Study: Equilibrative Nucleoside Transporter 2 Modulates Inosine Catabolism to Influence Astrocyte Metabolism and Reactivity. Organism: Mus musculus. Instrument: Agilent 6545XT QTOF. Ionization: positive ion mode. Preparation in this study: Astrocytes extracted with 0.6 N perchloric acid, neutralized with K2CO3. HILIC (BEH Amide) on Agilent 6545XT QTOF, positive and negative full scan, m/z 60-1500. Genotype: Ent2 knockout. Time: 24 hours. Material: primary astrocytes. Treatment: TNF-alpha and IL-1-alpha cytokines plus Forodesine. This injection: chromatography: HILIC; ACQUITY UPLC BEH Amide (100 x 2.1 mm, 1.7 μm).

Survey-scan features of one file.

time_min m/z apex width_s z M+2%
2.69 201.101 5.7e2 14 - -
2.69 99.055 4.4e2 3 - -
2.69 139.075 4.4e2 12 - -
2.69 98.060 3.4e2 6 - -
2.69 393.285 3.2e2 12 - -
2.70 116.016 1.1e3 2 - -
2.70 228.193 2.7e2 8 - -
2.70 136.062 6.9e2 9 - -
2.70 107.086 3.6e2 11 - -
2.70 123.116 3.3e2 5 - -
2.70 112.076 2.7e2 4 - -
2.72 88.087 6.3e2 2 - -
2.72 74.060 4.1e2 6 - -
2.73 398.031 1.5e3 10 - -
2.73 95.086 7.8e2 14 - -
2.73 648.059 7.4e2 6 - -
2.73 109.064 4.9e2 11 - -
2.73 253.032 4.6e2 5 - -
2.73 79.054 3.7e2 13 - -
2.73 244.077 3.5e2 5 - -
2.73 262.090 3.4e2 5 - -
2.74 501.064 1.4e3 6 - -
2.74 626.079 7.8e2 5 - -
2.74 670.041 6.7e2 9 - -
2.74 242.132 6.5e2 3 - -
2.74 122.096 4.8e2 28 - -
2.74 142.032 4.8e2 4 - -
2.74 95.049 4.1e2 7 - -
2.74 147.077 4.0e2 4 - -
2.74 111.055 3.4e2 8 - -
2.74 503.060 3.3e2 2 - -
2.74 751.091 3.0e2 3 - -
2.74 99.099 2.7e2 3 - -
2.75 254.197 1.5e3 3 - -
2.75 122.081 1.5e3 11 - -
2.75 171.095 8.3e2 2 - -
2.75 189.086 6.2e2 6 - -
2.75 222.112 5.7e2 13 - -
2.75 539.019 5.2e2 9 - -
2.75 169.086 4.6e2 16 - -
2.75 277.062 3.3e2 2 - -
2.75 255.197 3.0e2 2 - -
2.75 123.044 8.6e2 8 - -
2.75 795.055 8.4e2 9 - -
2.75 344.211 6.4e2 2 - -
2.75 376.050 6.2e2 7 - -
2.75 276.101 5.2e2 8 - -
2.75 143.154 3.8e2 8 - -
2.76 147.113 1.5e3 2 - -
2.76 103.086 1.3e3 8 - -
2.76 182.081 1.3e3 8 - -
2.76 104.071 1.1e3 12 - -
2.76 163.976 1.1e3 10 - -
2.76 116.071 1.0e3 3 - -
2.76 185.128 9.3e2 2 - -
2.76 127.024 9.0e2 11 - -
2.76 199.144 8.8e2 2 - -
2.76 111.044 3.6e2 10 - -
2.76 156.077 2.9e2 3 - -
2.77 86.060 1.6e3 10 - -
2.77 125.107 1.5e3 46 - -
2.77 110.096 1.2e3 8 - -
2.77 110.071 8.2e2 12 - -
2.77 147.043 4.2e2 5 - -
2.78 91.054 7.1e2 10 - -
2.78 160.108 5.7e2 8 - -
2.78 234.127 5.5e2 2 - -
2.78 119.049 4.9e2 8 - -
2.78 817.038 4.0e2 9 - -
2.78 145.097 3.1e2 2 - -
2.79 94.023 1.3e3 2 - -
2.79 130.086 1.2e3 3 - -
2.79 545.027 5.8e2 9 - -
2.79 166.134 5.6e2 6 - -
2.80 222.196 1.0e3 3 - -
2.80 153.138 9.5e2 4 - -
2.80 266.233 8.7e2 5 - -
2.80 174.160 4.4e2 3 - -
2.80 217.063 4.4e2 11 - -
2.80 414.000 4.4e2 8 - -
2.80 108.080 4.2e2 6 - -
2.80 196.143 4.5e2 9 - -
2.81 98.060 9.6e2 2 - -
2.81 70.065 8.1e2 10 - -
2.81 208.180 7.5e2 2 - -
2.81 335.105 6.2e2 5 - -
2.81 441.995 3.7e2 5 - -
2.81 90.110 3.5e2 8 - -
2.81 85.065 2.9e2 5 - -
2.81 358.048 2.8e2 7 - -
2.82 103.955 7.9e2 16 - -
2.82 113.071 7.5e2 2 - -
2.83 201.159 7.6e2 2 - -
2.83 142.142 3.9e2 5 - -
2.83 315.239 3.7e2 6 - -
2.83 105.954 3.6e2 7 - -
2.83 180.101 3.5e2 3 - -
2.83 115.086 2.7e2 3 - -
2.84 200.094 1.0e3 9 - -
2.84 420.013 9.8e2 10 - -
2.84 55.054 5.4e2 5 - -
2.84 294.999 5.0e2 10 - -
2.84 198.159 4.7e2 6 - -
2.84 435.986 4.5e2 10 - -
2.84 567.008 2.9e2 3 - -
2.84 479.951 2.5e2 3 - -
2.85 145.050 1.4e3 2 - -
2.85 271.248 9.3e2 2 - -
2.85 316.981 7.1e2 7 - -
2.85 75.091 2.9e2 2 - -
2.85 81.913 2.8e2 4 - -
2.86 185.959 1.3e3 20 - -
2.93 138.055 6.0e2 4 - -
2.94 182.081 9.3e2 5 - -
2.94 123.044 5.5e2 3 - -
2.95 241.154 1.3e3 24 - -
2.95 165.054 1.0e3 5 - -
2.95 285.227 9.6e2 6 - -
2.95 226.090 7.7e2 4 - -
2.95 125.025 3.6e2 4 - -
2.95 200.094 8.3e2 6 - -
2.95 316.981 6.1e2 6 - -
2.95 143.018 5.8e2 7 - -
2.95 294.997 5.4e2 6 - -
2.95 457.964 3.6e2 4 - -
2.95 201.933 3.2e2 2 - -
2.96 91.054 5.6e2 5 - -
2.96 332.955 5.1e2 5 - -
2.96 228.190 4.3e2 20 - -
2.96 119.089 3.8e2 5 - -
2.96 441.994 3.7e2 5 - -
2.96 109.076 3.2e2 4 - -
2.96 139.051 3.0e2 4 - -
2.96 375.097 2.5e2 3 - -
2.97 104.071 7.9e2 7 - -
2.97 213.207 3.7e2 6 - -
2.97 140.002 3.4e2 4 - -
2.98 104.082 1.3e3 4 - -
2.98 122.081 8.8e2 8 - -
2.98 103.955 8.4e2 7 - -
2.98 310.965 5.5e2 6 - -
2.98 103.086 5.3e2 6 - -
2.98 55.054 5.2e2 16 - -
2.98 435.983 4.7e2 6 - -
2.98 189.018 4.4e2 11 - -
2.98 545.026 4.3e2 5 - -
2.98 217.063 4.0e2 4 - -
2.98 168.044 3.7e2 9 - -
2.98 201.101 3.3e2 5 - -
2.99 241.201 7.4e2 6 - -
2.99 196.144 6.0e2 17 - -
2.99 262.121 5.0e2 5 - -
3.00 116.106 1.2e3 6 - -
3.00 420.013 7.2e2 7 - -
3.00 138.066 6.0e2 5 - -
3.00 359.123 4.0e2 5 - -
3.00 81.070 3.7e2 4 - -
3.00 153.138 3.1e2 6 - -
3.00 113.060 3.1e2 5 - -
3.00 167.107 3.0e2 3 - -
3.00 795.055 7.4e2 8 - -
3.00 670.040 4.5e2 4 - -
3.00 106.087 3.7e2 4 - -
3.00 279.059 3.4e2 3 - -
3.00 297.159 2.7e2 2 - -
3.01 273.014 8.7e2 9 - -
3.01 288.983 8.3e2 11 - -
3.01 361.189 6.4e2 7 - -
3.01 101.060 3.3e2 4 - -
3.01 162.113 3.0e2 4 - -
3.02 539.020 4.9e2 7 - -
3.02 125.071 4.1e2 6 - -
3.02 95.086 3.8e2 6 - -
3.02 386.275 3.5e2 12 - -
3.03 525.043 4.7e2 7 - -
3.03 96.995 4.1e2 3 - -
3.03 99.044 3.6e2 5 - -
3.04 1023.101 7.3e2 3 - -
3.04 150.000 3.0e2 5 - -
3.05 376.050 1.5e3 4 - -
3.05 751.092 9.8e2 3 - -
3.05 413.998 7.8e2 10 - -
3.05 876.105 7.6e2 3 - -
3.05 648.059 6.7e2 6 - -
3.05 387.035 3.9e2 2 - -
3.05 1148.117 3.8e2 2 - -
3.05 108.995 3.2e2 2 - -
3.05 524.047 4.5e2 5 - -
3.05 395.024 4.0e2 2 - -
3.08 435.983 4.1e2 2 - -
3.09 271.158 8.0e2 8 - -
3.09 359.123 3.6e2 2 - -
3.10 59.060 1.4e3 16 - -
3.10 260.069 8.4e2 4 - -
3.10 310.965 4.9e2 3 - -
3.10 332.955 4.6e2 2 - -
3.10 376.200 4.1e2 4 - -
3.10 185.960 1.2e3 5 - -
3.10 131.117 1.1e3 4 - -
3.10 123.055 1.1e3 6 - -
